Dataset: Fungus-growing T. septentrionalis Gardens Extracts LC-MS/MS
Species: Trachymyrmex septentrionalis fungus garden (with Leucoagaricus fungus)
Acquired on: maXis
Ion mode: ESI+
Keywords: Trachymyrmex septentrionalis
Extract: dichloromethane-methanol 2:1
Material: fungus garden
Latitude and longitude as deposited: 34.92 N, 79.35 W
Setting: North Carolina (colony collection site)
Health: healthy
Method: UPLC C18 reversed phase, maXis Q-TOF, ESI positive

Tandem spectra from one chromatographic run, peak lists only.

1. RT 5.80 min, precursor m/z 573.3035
m_z = [98.982,109.099,154.992,155.010,163.062,174.025,176.073,204.044,243.036,244.143,261.044,265.135,289.192,299.108,313.272,314.277,351.133,390.135,405.979,408.157,409.332,573.302];
intensity = [9,7,11,20,8,7,8,9,11,7,14,7,8,7,100,27,7,8,8,9,7,10];

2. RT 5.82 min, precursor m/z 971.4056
m_z = [117.023,147.048,189.124,204.091,265.164,284.157,323.015,349.230,354.235,561.272,641.394,642.407,675.262,684.254,745.345,792.368,849.320,851.370,911.396,912.402,969.578,971.411];
intensity = [16,12,11,10,11,10,11,11,11,12,12,10,10,12,10,15,12,18,36,27,10,100];

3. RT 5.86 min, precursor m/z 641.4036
m_z = [109.097,137.099,147.114,181.163,185.046,196.117,272.977,285.186,305.141,325.215,337.171,399.242,507.239,508.268,519.245,554.207,557.274,600.350,602.011,622.034,639.489,641.408];
intensity = [7,6,7,6,7,6,7,6,7,8,6,6,6,8,8,16,6,7,22,10,14,100];

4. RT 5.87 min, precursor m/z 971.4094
m_z = [117.066,147.044,191.100,212.927,261.109,277.197,356.966,357.156,387.132,427.254,474.188,495.281,498.131,536.354,570.064,588.248,623.843,641.417,911.385,912.377,955.789,971.399];
intensity = [12,9,10,9,9,11,10,11,10,20,9,9,10,10,11,10,10,17,26,22,10,100];

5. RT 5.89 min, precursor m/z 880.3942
m_z = [117.051,147.041,151.094,151.111,169.102,184.073,200.143,290.177,318.219,378.239,399.132,415.458,537.678,615.853,700.327,701.356,760.348,761.342,819.292,820.390,821.379,880.401];
intensity = [6,13,5,5,6,12,5,5,21,16,6,7,6,6,7,5,18,6,6,28,17,100];

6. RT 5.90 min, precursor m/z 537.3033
m_z = [97.063,97.099,118.052,119.079,142.073,149.098,150.980,158.106,162.103,185.034,185.137,189.033,194.131,201.158,207.083,223.147,224.146,299.852,311.155,419.920,497.285,537.299];
intensity = [7,6,8,6,6,7,6,10,11,7,6,5,6,8,8,12,6,6,8,6,7,100];

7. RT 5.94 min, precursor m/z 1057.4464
m_z = [158.907,159.120,233.099,283.167,288.916,301.212,327.199,355.074,395.143,415.148,446.207,486.259,538.316,613.058,677.374,798.160,981.494,997.389,997.429,1005.854,1025.281,1057.451];
intensity = [13,12,14,13,13,14,12,17,14,13,14,14,12,17,12,12,16,14,14,13,13,100];

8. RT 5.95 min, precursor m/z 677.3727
m_z = [110.104,123.084,159.112,165.126,190.128,213.012,281.219,310.158,317.170,327.134,329.089,347.676,433.215,459.258,473.304,474.207,515.320,565.082,572.742,593.524,622.031,677.371];
intensity = [3,3,3,3,3,4,3,3,5,4,3,3,3,3,3,3,16,3,3,3,3,100];

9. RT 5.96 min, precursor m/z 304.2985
m_z = [111.078,129.075,130.067,144.082,145.024,149.131,153.901,167.086,169.103,177.099,179.066,186.057,187.041,212.236,213.240,214.246,220.168,221.877,284.304,285.303,302.242];
intensity = [8,7,7,6,8,6,7,6,4,5,8,7,5,100,16,6,8,6,11,9,10];

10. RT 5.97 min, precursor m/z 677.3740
m_z = [120.088,138.017,138.096,148.047,174.070,227.146,243.163,277.205,285.092,287.118,288.101,297.105,419.254,421.113,432.737,477.268,493.248,515.321,541.188,551.336,605.320,677.373];
intensity = [16,14,15,16,17,14,15,16,16,17,19,16,14,14,14,23,15,19,16,20,16,100];

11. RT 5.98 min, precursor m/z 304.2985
m_z = [95.087,123.115,136.934,145.095,147.086,167.988,178.119,201.091,208.075,212.235,213.194,213.243,220.167,228.981,234.136,242.216,250.045,262.895,263.182,266.272,302.269,304.297];
intensity = [11,6,8,7,5,7,7,7,8,100,10,31,9,8,8,6,7,9,7,9,6,89];

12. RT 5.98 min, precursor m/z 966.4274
m_z = [140.064,151.116,161.095,190.134,192.102,258.151,283.137,326.139,342.231,349.990,360.297,404.265,454.297,490.291,583.326,625.182,679.065,773.116,906.425,907.405,908.405,966.438];
intensity = [5,5,5,6,4,5,6,5,6,5,5,7,5,6,6,5,6,5,22,8,5,100];

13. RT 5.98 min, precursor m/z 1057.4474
m_z = [124.934,147.044,215.143,247.148,277.886,370.218,375.222,376.235,401.689,454.301,496.303,499.272,547.317,557.305,582.686,599.819,725.923,841.280,878.419,997.454,1055.591,1057.447];
intensity = [8,9,9,9,11,8,9,8,10,8,8,8,8,8,9,9,11,10,8,9,16,100];

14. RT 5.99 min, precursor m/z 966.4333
m_z = [135.075,147.046,168.072,176.990,184.071,202.125,231.172,267.127,303.163,313.268,329.204,381.183,404.259,464.276,757.718,786.358,846.365,906.424,907.435,915.447,955.720,966.426];
intensity = [5,7,7,6,6,7,5,6,5,9,7,7,6,7,5,8,10,24,14,6,6,100];

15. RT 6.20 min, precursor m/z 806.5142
m_z = [123.046,127.073,144.065,155.084,256.950,265.103,270.176,311.033,349.227,370.197,380.205,446.812,469.326,487.196,507.747,531.203,563.226,613.005,721.970,736.032,804.128,806.513];
intensity = [3,4,2,2,2,2,3,2,4,2,3,3,3,4,3,2,3,3,3,3,3,100];

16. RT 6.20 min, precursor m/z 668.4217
m_z = [111.074,127.049,157.054,157.099,187.104,203.111,235.148,251.109,256.126,258.185,321.171,333.227,365.207,392.250,398.205,420.247,438.258,440.259,540.013,622.029,623.019,666.339];
intensity = [6,7,6,7,9,5,5,6,7,6,8,9,5,9,7,11,11,5,8,100,14,6];

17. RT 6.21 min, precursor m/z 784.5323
m_z = [184.073,185.128,199.179,200.163,205.050,227.176,261.163,262.162,293.195,298.215,374.244,411.296,417.283,445.278,524.387,555.386,627.420,643.455,671.458,744.023,756.542,784.534];
intensity = [28,32,36,17,20,55,17,18,21,37,52,37,23,41,29,31,27,21,59,18,22,100];

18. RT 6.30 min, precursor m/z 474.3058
m_z = [101.058,111.043,127.076,129.053,130.056,141.095,175.077,189.158,193.124,201.166,211.134,212.135,229.146,230.143,240.207,321.175,329.240,339.177,357.191,413.150,439.275,457.272];
intensity = [31,61,5,97,5,10,8,6,9,6,100,8,44,8,5,5,6,18,8,13,14,6];

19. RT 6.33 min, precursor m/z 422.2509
m_z = [99.042,119.094,121.100,150.058,163.076,165.126,184.104,190.163,231.020,250.109,251.086,310.124,319.188,337.062,338.339,362.231,363.241,365.130,365.179,381.219,393.191,422.250];
intensity = [14,17,14,13,18,13,14,14,14,49,28,18,13,13,14,100,27,20,14,13,14,84];

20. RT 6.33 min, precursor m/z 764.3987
m_z = [145.096,184.073,193.120,204.031,217.108,244.097,266.126,310.125,362.224,363.232,365.138,388.468,421.230,422.252,423.264,437.048,465.244,533.741,573.232,579.222,594.397,649.361];
intensity = [8,21,8,9,9,8,8,12,12,12,13,8,13,100,19,8,8,8,8,8,8,9];

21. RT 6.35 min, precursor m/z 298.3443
m_z = [109.100,156.174,158.192,161.135,182.107,186.222,189.098,202.082,206.083,221.153,298.343];
intensity = [6,7,20,8,9,21,6,11,8,12,100];

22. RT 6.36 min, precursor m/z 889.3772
m_z = [181.098,184.043,184.073,213.117,411.281,433.058,439.143,450.225,464.248,509.322,548.367,649.287,700.507,710.328,757.863,769.345,770.442,829.351,830.359,831.369,886.478,889.385];
intensity = [9,11,24,9,10,9,10,12,14,9,9,10,11,12,10,23,9,30,12,9,11,100];

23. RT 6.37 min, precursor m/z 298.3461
m_z = [155.080,158.190,165.978,166.016,166.982,171.123,173.142,175.930,183.993,184.211,185.203,186.222,197.120,209.117,225.039,238.105,267.302,268.011,298.344];
intensity = [2,14,18,4,4,6,4,5,5,5,5,14,4,6,5,8,2,3,100];

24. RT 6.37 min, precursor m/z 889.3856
m_z = [131.088,159.113,184.073,248.070,254.995,267.939,296.178,299.247,315.921,327.217,351.242,441.251,497.328,498.286,548.367,557.324,583.315,769.343,824.477,829.379,830.385,889.388];
intensity = [10,9,35,9,10,10,9,10,10,14,11,9,10,11,9,10,11,11,10,17,16,100];

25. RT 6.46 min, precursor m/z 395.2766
m_z = [107.083,109.101,149.129,151.109,177.050,181.117,185.131,197.134,215.186,221.068,257.184,283.142,307.864,313.258,335.195,340.331,354.673,355.197,391.141,393.340,395.272];
intensity = [11,18,4,11,7,4,12,8,8,16,7,11,9,8,10,10,9,8,8,12,100];

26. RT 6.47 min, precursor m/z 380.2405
m_z = [97.995,115.059,117.068,123.113,163.072,175.072,195.098,219.048,228.947,251.119,268.116,269.123,285.101,301.092,311.300,314.152,316.204,319.179,321.195,363.171,380.236];
intensity = [10,11,20,7,6,7,12,8,7,6,43,5,7,10,10,12,10,14,14,6,100];

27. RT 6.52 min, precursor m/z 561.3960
m_z = [136.007,163.074,172.081,193.092,207.181,225.156,259.171,261.133,283.102,308.003,323.198,333.170,333.262,374.251,377.238,383.301,389.148,389.195,427.240,445.264,500.327,561.395];
intensity = [10,9,6,6,8,8,6,7,5,6,9,8,7,7,5,5,12,6,5,5,6,100];

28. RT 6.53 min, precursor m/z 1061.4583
m_z = [120.966,145.097,173.024,179.056,219.116,286.252,299.168,311.256,360.113,411.225,412.189,429.271,439.174,510.465,519.323,561.290,579.312,661.315,959.566,963.199,1001.435,1061.448];
intensity = [16,13,13,16,13,15,14,13,17,16,19,16,15,13,16,13,18,14,14,13,16,100];

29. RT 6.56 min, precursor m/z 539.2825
m_z = [117.074,119.087,121.110,123.070,155.073,161.099,165.063,165.089,183.100,221.139,225.110,226.115,241.066,243.124,257.125,285.129,299.116,367.143,403.296,485.016,533.322,539.280];
intensity = [7,12,9,8,18,8,7,73,78,7,100,22,8,51,8,8,8,18,8,9,8,23];

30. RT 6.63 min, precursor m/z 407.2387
m_z = [98.987,124.993,135.113,149.056,149.101,150.096,167.105,175.112,177.086,184.074,195.100,196.084,207.214,213.113,214.082,235.092,273.181,277.123,295.112,347.217,348.244,407.240];
intensity = [7,6,9,7,6,6,13,5,5,7,15,6,8,14,5,17,6,5,16,34,14,100];

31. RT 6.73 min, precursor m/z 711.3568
m_z = [95.086,117.043,155.067,171.113,179.110,184.074,217.123,218.119,231.128,235.133,299.261,337.166,341.104,397.186,523.473,539.203,651.328,656.932,707.565,708.376,709.408,711.356];
intensity = [10,9,9,19,9,21,100,11,12,9,10,11,13,9,12,13,14,9,10,9,9,38];

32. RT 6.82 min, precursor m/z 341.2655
m_z = [107.082,132.100,133.100,141.084,151.109,163.076,175.108,191.140,192.141,213.162,265.158,297.338,339.213,341.263];
intensity = [15,13,21,14,11,13,15,10,12,11,11,13,12,100];

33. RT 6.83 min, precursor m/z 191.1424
m_z = [106.071,115.050,116.947,119.051,119.074,133.068,145.065,147.084,148.089,159.079,161.096,163.114,174.092,175.108,175.152,176.129,177.124,191.140];
intensity = [16,9,13,9,13,21,6,42,8,18,35,47,12,97,14,12,8,100];

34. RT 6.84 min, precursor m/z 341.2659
m_z = [119.085,133.103,145.100,149.130,151.148,159.120,175.110,183.110,191.134,192.145,194.001,249.103,256.255,294.189,300.163,323.100,335.194,337.184,341.266];
intensity = [15,11,10,9,12,10,11,5,35,10,6,6,5,8,12,8,10,7,100];

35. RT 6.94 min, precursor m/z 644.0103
m_z = [111.064,137.008,159.131,181.132,184.123,194.160,199.110,236.158,237.076,257.158,258.229,279.214,333.238,333.308,334.245,335.252,513.525,581.254,586.253,641.383,642.360,644.014];
intensity = [6,5,7,5,5,7,5,6,5,5,6,6,100,5,26,14,6,7,5,6,7,12];

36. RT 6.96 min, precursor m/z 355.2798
m_z = [95.084,101.038,113.080,122.090,129.071,133.092,147.017,147.080,161.131,191.143,201.959,204.096,221.189,245.228,250.986,263.230,293.201,311.185,312.698,313.282,319.241,355.282];
intensity = [12,14,15,13,9,9,13,13,13,11,6,10,10,6,8,9,10,13,5,12,11,100];

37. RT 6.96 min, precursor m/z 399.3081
m_z = [124.084,125.004,133.971,144.998,148.106,159.117,162.084,175.070,177.974,184.074,187.148,192.955,212.153,231.196,237.151,240.054,246.976,267.176,276.160,362.243,369.203,399.310];
intensity = [4,5,4,3,3,5,4,3,6,10,3,3,3,5,3,4,4,3,3,3,4,100];

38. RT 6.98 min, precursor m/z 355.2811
m_z = [97.040,99.977,107.081,119.081,136.108,159.077,179.951,182.117,192.064,192.951,195.062,197.134,217.154,225.199,271.233,287.197,295.288,317.145,340.316,353.266,355.284];
intensity = [7,7,9,10,5,7,5,8,10,3,4,5,6,4,3,6,6,5,5,11,100];

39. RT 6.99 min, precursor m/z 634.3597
m_z = [98.975,107.083,155.105,163.150,206.118,214.162,260.161,260.193,261.166,267.115,273.264,279.181,295.176,338.199,493.366,514.311,522.239,574.327,575.334,608.395,631.413,634.352];
intensity = [7,13,7,8,11,10,31,8,28,8,8,9,11,12,7,9,12,22,21,8,10,100];

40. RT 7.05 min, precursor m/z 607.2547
m_z = [315.127,318.221,366.303,402.100,446.203,474.213,475.217,476.213,519.244,520.235,529.214,547.162,547.240,548.240,551.272,561.257,562.269,578.256,579.260,580.257,604.411,607.254];
intensity = [3,3,3,3,4,5,5,3,9,11,4,3,29,9,4,6,4,3,27,4,3,100];

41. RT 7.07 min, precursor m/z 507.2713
m_z = [112.083,137.053,149.098,162.134,191.094,206.164,208.106,213.139,225.125,229.190,249.160,265.106,273.138,283.164,355.168,367.267,394.354,427.329,457.329,465.325,467.357,507.268];
intensity = [5,6,5,8,6,5,4,7,5,4,4,4,4,4,6,4,4,5,3,5,4,100];

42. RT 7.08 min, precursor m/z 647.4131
m_z = [107.086,131.090,135.055,159.119,167.104,193.000,203.049,217.164,286.222,347.257,383.273,477.310,505.396,559.240,583.141,585.415,585.474,586.426,587.369,588.383,590.411,647.412];
intensity = [8,6,6,5,5,6,15,5,7,5,5,6,7,5,5,19,5,16,5,5,5,100];

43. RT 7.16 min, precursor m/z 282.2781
m_z = [139.001,140.142,145.093,153.125,156.169,200.099,200.199,200.831,201.202,202.213,239.137,242.239,265.013,282.277];
intensity = [4,6,4,3,4,2,100,1,11,5,3,3,3,10];

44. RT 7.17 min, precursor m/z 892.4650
m_z = [131.029,173.016,184.072,226.157,310.222,320.206,338.242,343.205,357.224,371.220,506.299,545.302,551.601,600.237,652.341,712.408,720.318,832.452,834.452,889.543,890.553,892.460];
intensity = [7,6,8,8,6,6,7,7,7,7,7,7,6,6,7,7,6,19,6,8,7,100];

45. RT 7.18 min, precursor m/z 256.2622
m_z = [96.089,100.082,116.111,117.111,125.081,130.122,145.964,158.149,159.087,163.153,187.142,220.220,256.259];
intensity = [3,5,7,5,3,12,4,3,3,5,3,3,100];

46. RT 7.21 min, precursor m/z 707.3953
m_z = [95.089,104.997,144.071,173.074,176.104,183.093,192.840,233.228,259.139,327.075,328.069,363.252,475.511,505.372,505.399,506.257,579.365,580.365,678.127,705.394,705.506,707.398];
intensity = [14,10,11,13,11,11,9,9,12,18,11,24,11,9,10,9,27,10,14,11,15,100];

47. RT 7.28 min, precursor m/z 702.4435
m_z = [111.044,127.070,129.051,139.113,147.058,184.071,185.075,189.166,211.131,212.139,229.141,305.177,311.300,321.162,340.194,439.274,454.202,458.274,539.371,579.373,635.224,685.395];
intensity = [39,17,41,18,33,59,20,19,79,27,100,19,46,19,18,25,26,27,19,17,17,24];

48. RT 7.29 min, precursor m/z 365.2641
m_z = [105.070,122.088,129.067,201.090,223.113,225.075,227.081,256.305,271.327,303.210,323.235,332.175,363.220,365.262];
intensity = [12,9,10,7,6,9,12,12,9,6,7,4,9,100];

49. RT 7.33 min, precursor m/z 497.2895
m_z = [114.087,123.117,138.004,139.067,140.083,147.082,149.053,167.088,171.094,173.104,185.082,211.063,223.150,253.052,255.090,315.316,385.348,435.256,436.269,472.761,495.304,497.289];
intensity = [6,5,4,4,7,5,8,6,5,6,12,4,5,5,4,4,4,4,6,5,15,100];

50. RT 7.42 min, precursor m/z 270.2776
m_z = [102.086,116.111,172.171,184.156,195.116,201.088,226.245,240.154,268.258,270.279];
intensity = [21,16,7,8,11,8,7,8,6,100];

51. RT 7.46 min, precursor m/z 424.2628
m_z = [105.069,107.087,123.095,131.074,132.090,140.114,145.068,147.079,159.120,161.125,182.050,187.142,215.141,223.160,225.120,251.137,252.147,259.227,277.193,309.264,313.208,355.310];
intensity = [100,15,17,17,12,17,20,23,14,13,14,23,13,12,16,22,38,12,13,15,13,15];

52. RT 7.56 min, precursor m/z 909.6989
m_z = [163.145,173.133,175.150,177.162,189.162,201.164,203.179,245.184,247.167,249.191,304.198,409.343,410.348,411.352,437.326,438.355,439.355,455.353,457.361,500.890,907.438,907.772];
intensity = [23,23,18,18,31,18,60,23,22,21,18,100,39,24,20,23,25,70,21,18,28,19];

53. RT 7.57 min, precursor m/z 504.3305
m_z = [182.010,188.110,236.128,237.132,249.113,250.113,250.154,309.177,318.183,332.180,389.248,390.192,392.202,440.256,444.307,445.328,447.262,501.319,502.307,502.360,502.459,504.330];
intensity = [10,9,38,16,16,12,12,9,10,10,11,20,29,11,37,12,9,14,22,13,13,100];

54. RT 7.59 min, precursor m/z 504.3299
m_z = [163.110,190.124,197.084,198.080,235.090,236.130,254.136,255.138,320.065,332.184,333.180,388.246,390.186,391.195,392.200,442.340,444.316,445.307,502.314,502.351,502.573,504.325];
intensity = [24,12,14,11,11,28,24,16,11,53,13,18,28,11,12,11,21,19,38,20,13,100];

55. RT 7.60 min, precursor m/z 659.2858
m_z = [95.079,111.883,137.085,148.080,156.144,178.091,184.071,195.128,205.116,311.279,319.206,370.251,372.192,441.227,475.337,498.416,501.236,538.721,573.238,581.245,656.416,659.287];
intensity = [12,13,13,13,14,18,18,13,16,16,12,14,13,15,12,14,15,13,11,12,11,100];

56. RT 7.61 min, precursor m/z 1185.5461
m_z = [184.074,593.273,594.202,594.277,594.419,595.275,622.026];
intensity = [1,100,1,35,2,11,2];

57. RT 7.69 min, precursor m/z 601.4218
m_z = [115.075,117.093,161.061,175.131,176.145,233.173,251.153,291.217,307.207,313.195,331.210,363.264,389.254,409.265,447.285,448.294,505.335,506.336,521.390,543.382,561.379,563.377];
intensity = [40,44,25,32,29,31,30,27,27,73,56,26,100,28,58,32,79,25,35,50,28,65];

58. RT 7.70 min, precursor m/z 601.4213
m_z = [117.088,139.143,157.108,165.091,223.140,233.175,285.893,289.199,293.193,307.173,325.208,371.242,389.246,390.251,447.286,503.318,505.327,521.392,522.404,543.386,544.382,563.383];
intensity = [19,22,24,20,22,20,20,28,22,24,20,21,47,21,100,26,65,50,37,31,20,34];

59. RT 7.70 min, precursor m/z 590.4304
m_z = [117.089,260.120,281.133,305.237,309.162,313.216,320.150,320.231,322.164,384.247,405.272,472.258,476.227,479.225,529.348,529.568,530.351,531.340,533.265,534.264,587.412,588.365];
intensity = [31,22,23,16,16,25,17,16,15,16,17,17,17,15,19,19,45,18,32,30,100,40];

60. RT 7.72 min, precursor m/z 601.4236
m_z = [117.088,139.029,209.125,227.021,233.175,239.088,267.212,293.212,295.219,301.239,325.212,331.217,389.252,390.249,409.267,447.302,505.329,506.352,521.397,543.373,544.372,563.381];
intensity = [46,18,22,18,30,29,20,18,18,21,42,19,80,19,25,40,28,22,71,100,39,53];

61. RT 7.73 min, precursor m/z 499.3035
m_z = [109.069,137.157,159.044,175.142,184.076,191.152,206.115,231.075,241.173,253.103,257.150,309.198,315.076,335.224,336.224,387.226,423.325,434.352,483.340,497.284,497.481,499.300];
intensity = [3,2,2,2,2,2,2,2,1,2,2,2,2,14,5,2,2,2,2,2,2,100];

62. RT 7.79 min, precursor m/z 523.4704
m_z = [95.088,109.087,111.115,137.130,151.149,182.078,183.114,207.059,207.210,218.124,261.262,262.107,299.252,323.123,349.292,395.132,411.194,413.231,520.312,520.491,521.309,523.472];
intensity = [41,27,43,69,34,34,24,27,29,32,22,21,22,26,28,30,26,31,34,37,34,100];

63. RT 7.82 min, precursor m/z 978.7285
m_z = [96.043,107.078,121.099,132.064,133.072,186.079,189.071,230.041,255.126,277.216,281.147,313.285,367.235,480.379,485.265,523.327,753.507,874.477,932.649,975.560,976.511,976.703];
intensity = [10,3,4,100,7,3,3,16,5,3,3,4,4,3,3,3,3,3,3,3,3,3];
